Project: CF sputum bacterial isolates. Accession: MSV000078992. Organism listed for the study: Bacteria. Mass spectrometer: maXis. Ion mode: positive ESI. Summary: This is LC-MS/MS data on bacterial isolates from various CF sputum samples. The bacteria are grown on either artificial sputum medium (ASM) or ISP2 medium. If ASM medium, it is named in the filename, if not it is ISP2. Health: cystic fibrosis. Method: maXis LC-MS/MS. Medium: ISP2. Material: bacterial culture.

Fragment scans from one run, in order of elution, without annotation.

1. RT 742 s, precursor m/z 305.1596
303.208 [31]
286.170 [42]
265.122 [28]
212.233 [27]
189.078 [38]
185.114 [34]
181.100 [36]
175.059 [100]
174.053 [29]
139.049 [29]
131.960 [30]
123.060 [31]
113.054 [75]
91.049 [35]

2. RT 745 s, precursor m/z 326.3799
324.348 [75]
324.240 [75]
293.201 [100]
270.119 [65]
266.187 [67]
265.140 [58]
202.075 [58]
191.873 [79]
190.923 [62]
188.064 [78]
186.213 [57]
184.204 [61]
176.959 [67]
100.101 [57]

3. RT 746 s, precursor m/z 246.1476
234.158 [20]
231.144 [39]
218.136 [23]
216.112 [23]
200.173 [23]
188.100 [20]
175.090 [100]
174.145 [20]
161.099 [20]
154.002 [20]
147.090 [48]
146.079 [26]
135.121 [24]
123.136 [23]

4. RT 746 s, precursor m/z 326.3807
324.324 [56]
324.227 [75]
309.225 [59]
304.092 [53]
267.167 [100]
248.173 [64]
238.228 [74]
200.097 [63]
189.043 [71]
175.095 [71]
157.141 [68]
139.093 [67]
130.013 [56]
97.111 [68]

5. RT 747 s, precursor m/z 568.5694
566.845 [61]
489.361 [63]
481.182 [59]
366.057 [63]
343.260 [57]
279.194 [58]
276.270 [57]
227.035 [89]
217.084 [51]
198.045 [60]
184.949 [57]
161.111 [73]
157.037 [100]
130.026 [51]

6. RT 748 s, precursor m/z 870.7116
611.635 [17]
431.082 [13]
370.296 [31]
369.294 [36]
367.274 [26]
323.280 [14]
315.215 [17]
314.211 [20]
313.209 [100]
295.188 [22]
277.171 [20]
261.065 [12]
186.190 [14]
146.117 [13]

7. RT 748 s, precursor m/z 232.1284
230.204 [41]
220.178 [35]
188.197 [29]
187.194 [27]
176.126 [33]
175.126 [100]
174.206 [33]
174.185 [29]
174.151 [27]
172.155 [38]
163.153 [28]
147.131 [34]
130.119 [28]
107.103 [48]

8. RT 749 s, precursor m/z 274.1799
272.268 [19]
244.225 [10]
202.160 [19]
189.144 [8]
188.137 [24]
187.127 [8]
186.142 [9]
186.120 [8]
176.128 [19]
175.125 [100]
174.116 [9]
147.116 [18]
146.111 [9]
131.107 [8]

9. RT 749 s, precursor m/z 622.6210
539.335 [77]
439.427 [66]
390.115 [69]
359.331 [65]
350.849 [66]
293.074 [66]
245.240 [70]
237.150 [72]
183.842 [74]
171.178 [99]
159.018 [64]
151.146 [65]
147.154 [91]
131.116 [100]

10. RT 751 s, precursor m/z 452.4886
450.976 [82]
434.393 [67]
381.153 [100]
305.278 [87]
299.117 [72]
288.299 [82]
278.242 [66]
276.267 [84]
261.124 [75]
260.262 [66]
241.245 [93]
239.234 [69]
129.132 [100]
109.137 [72]

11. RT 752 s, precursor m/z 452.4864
435.351 [100]
398.709 [86]
382.432 [73]
350.055 [80]
261.262 [93]
247.210 [76]
244.165 [78]
236.769 [85]
204.060 [76]
187.101 [92]
140.186 [78]
139.161 [80]
133.142 [97]
122.098 [76]

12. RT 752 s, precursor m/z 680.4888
664.717 [21]
608.629 [19]
607.623 [23]
551.539 [28]
429.253 [68]
360.164 [24]
359.163 [100]
355.203 [86]
341.148 [41]
299.169 [35]
285.117 [20]
239.182 [44]
225.125 [18]
147.113 [19]
